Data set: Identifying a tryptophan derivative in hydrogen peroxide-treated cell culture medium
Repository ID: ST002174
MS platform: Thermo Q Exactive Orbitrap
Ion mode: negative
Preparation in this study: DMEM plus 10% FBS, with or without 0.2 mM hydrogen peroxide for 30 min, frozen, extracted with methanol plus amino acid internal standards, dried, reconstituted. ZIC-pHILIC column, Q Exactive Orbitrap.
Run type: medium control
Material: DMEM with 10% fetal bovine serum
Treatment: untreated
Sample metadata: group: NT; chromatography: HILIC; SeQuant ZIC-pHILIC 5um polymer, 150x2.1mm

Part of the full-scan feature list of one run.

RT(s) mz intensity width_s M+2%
1475 579.8116 1.9e6 31 -
1475 632.7939 1.8e6 31 -
1475 271.9377 1.7e6 21 -
1475 685.7762 1.6e6 31 -
1475 515.8511 1.5e6 31 -
1475 325.9039 1.5e6 34 -
1475 738.7586 1.3e6 28 -
1475 568.8335 1.3e6 36 -
1475 504.8602 1.2e6 31 -
1475 451.8777 1.2e6 31 -
1475 771.7450 1.2e6 31 -
1475 590.8158 1.2e6 34 -
1475 409.8864 1.1e6 32 -
1475 250.9395 1.1e6 47 -
1475 546.8512 1.1e6 34 -
1475 557.8425 1.0e6 31 -
1475 791.7403 9.2e5 28 -
1475 124.0005 8.8e5 44 -
1475 613.2993 8.5e5 21 -
1475 601.8071 8.0e5 28 -
1475 621.8159 8.0e5 33 -
1475 524.8693 7.2e5 36 -
1475 495.8421 7.0e5 31 -
1475 610.8247 6.9e5 31 -
1475 908.7111 5.9e5 31 -
1475 694.8080 5.7e5 27 -
1475 480.8534 5.6e5 37 -
1475 844.7221 5.2e5 27 -
1475 560.3171 5.2e5 14 -
1475 190.9543 4.7e5 37 -
1475 390.3789 4.6e5 34 -
1475 877.7104 4.4e5 27 -
1475 630.8344 4.4e5 31 -
1475 686.2780 4.0e5 29 -
1475 736.7987 3.9e5 18 -
1475 719.2640 3.4e5 29 -
1475 614.8019 3.3e5 32 -
1475 760.7547 3.1e5 29 -
1475 833.7452 3.0e5 23 -
1475 143.9904 3.0e5 23 -
1475 482.8782 2.9e5 33 -
1475 527.3310 2.8e5 29 -
1475 619.8436 2.7e5 16 -
1475 822.7544 2.7e5 23 -
1475 825.2295 2.6e5 16 -
1477 80.0106 4.9e6 51 -
1477 205.9653 2.9e6 21 -
1477 165.9725 1.6e6 25 -
1477 311.9302 9.6e5 16 -
1477 161.9752 9.3e5 21 -
1477 420.8650 5.2e5 34 -
1477 377.9021 5.0e5 12 -
1477 897.7057 4.6e5 25 -
1477 139.9931 4.4e5 23 -
1477 432.3700 4.1e5 32 -
1477 246.9421 4.0e5 40 -
1477 674.7986 4.0e5 29 -
1477 672.8254 3.9e5 20 -
1477 860.0489 3.4e5 14 -
1477 228.9572 2.9e5 51 -
1477 245.9581 2.6e5 21 -
1477 739.2606 2.6e5 32 -
1479 162.9972 7.5e5 23 -
1479 228.9950 6.2e5 27 -
1479 683.4413 5.1e5 28 -
1479 101.0031 4.7e5 27 -
1479 188.9862 3.4e5 33 -
1479 838.0583 2.8e5 14 -
1479 780.7644 2.5e5 34 -
1481 348.3875 3.1e6 34 -
1481 368.3838 2.2e6 34 -
1481 183.9832 1.5e6 25 -
1481 295.4053 1.3e6 34 -
1481 654.7894 9.4e5 32 -
1481 537.8333 8.5e5 31 -
1481 164.9634 8.4e5 47 -
1481 579.8248 7.5e5 31 -
1481 754.0844 5.2e5 23 -
1481 802.7441 5.2e5 29 -
1481 485.8541 4.7e5 38 -
1481 390.8795 3.9e5 23 -
1481 696.7821 3.8e5 14 -
1481 294.9971 3.8e5 33 -
1481 401.0164 3.6e5 29 -
1481 749.7628 3.5e5 27 -
1481 588.8432 2.9e5 30 -
1481 335.0094 2.8e5 25 -
1481 580.3133 2.8e5 25 -
1481 758.7555 2.8e5 29 -
1481 256.9266 2.7e5 34 -
1483 162.9591 8.4e7 48 -
1483 228.9314 8.3e7 43 -
1483 122.9665 2.1e7 53 -
1483 559.8151 2.9e6 32 -
1483 401.3698 2.2e6 34 -
1483 930.6931 1.7e6 31 -
1483 367.8949 1.5e6 38 -
1483 402.8723 9.1e5 39 -
1483 189.9420 7.8e5 49 -
1483 652.7911 6.0e5 32 -
1483 190.9429 5.3e5 45 -
1483 134.9721 4.4e5 46 -
1483 315.4016 4.4e5 28 -
1483 789.4063 4.2e5 27 -
1483 401.0120 3.7e5 39 -
1483 454.3523 3.3e5 29 -
1483 185.9706 2.7e5 53 -
1485 162.9208 7.4e5 28 -
1485 228.8676 6.0e5 25 -
1485 100.9657 4.1e5 28 -
1485 633.2960 3.8e5 28 -
1485 294.9942 3.6e5 40 -
1485 400.7198 3.5e5 24 -
1485 294.8102 3.4e5 25 -
1485 188.8909 3.3e5 45 -
1487 162.9963 7.6e5 30 -
1487 228.9932 6.0e5 24 -
1487 101.0026 4.1e5 30 -
1491 167.9598 4.4e5 49 -
1492 228.9950 4.7e5 11 -
1492 188.9849 2.8e5 43 -
1497 101.0033 3.2e5 15 -
1511 156.9422 3.8e5 25 -
1520 244.9056 2.7e5 12 -
1523 204.9126 7.4e5 14 6
1538 116.9584 1.8e7 31 7
1538 236.8608 9.2e6 19 21
1538 198.9046 6.0e6 23 14
1538 154.9145 2.5e6 23 13
1538 72.9686 2.4e6 28 -
1538 292.8276 1.2e6 17 26
1538 298.8615 9.6e5 17 20
1538 260.9055 8.3e5 22 -
1538 436.7739 5.7e5 15 -
1538 320.8435 4.6e5 22 -
1538 358.7997 3.4e5 20 -
1539 139.9745 5.7e6 26 7
1539 95.9845 4.2e6 27 -
1539 216.9154 3.5e5 17 -
1540 160.9484 9.7e6 28 7
1540 336.8175 1.7e6 17 28
1540 177.9306 3.5e5 20 -
1540 97.9827 2.8e5 27 -
1542 374.7735 5.1e5 15 -
1542 75.0076 4.4e5 67 -
1542 398.8181 4.2e5 15 -
1542 172.9162 3.8e5 41 -
1543 156.9386 2.8e5 42 18
1547 220.8867 4.0e6 23 -
1547 182.9306 1.8e6 32 -
1547 204.9126 1.6e6 5 -
1547 138.9404 1.6e6 28 -
1547 276.8535 1.0e6 22 -
1547 260.8796 8.3e5 5 -
1547 178.9332 6.3e5 5 -
1547 222.8849 5.4e5 23 -
1547 122.9664 4.9e5 5 -
1547 166.9565 4.5e5 5 -
1547 342.8255 3.1e5 5 -
1547 200.9412 3.1e5 26 -
1547 194.9073 3.0e5 22 -
1547 184.9672 2.7e5 5 -
1620 75.0076 3.8e5 82 -
1700 75.0076 3.8e5 15 -
1714 75.0076 3.8e5 21 -
1743 75.0076 3.9e5 19 -
1768 74.9927 6.8e5 205 -
1780 75.0076 4.0e5 25 -
1790 75.0076 4.0e5 10 -
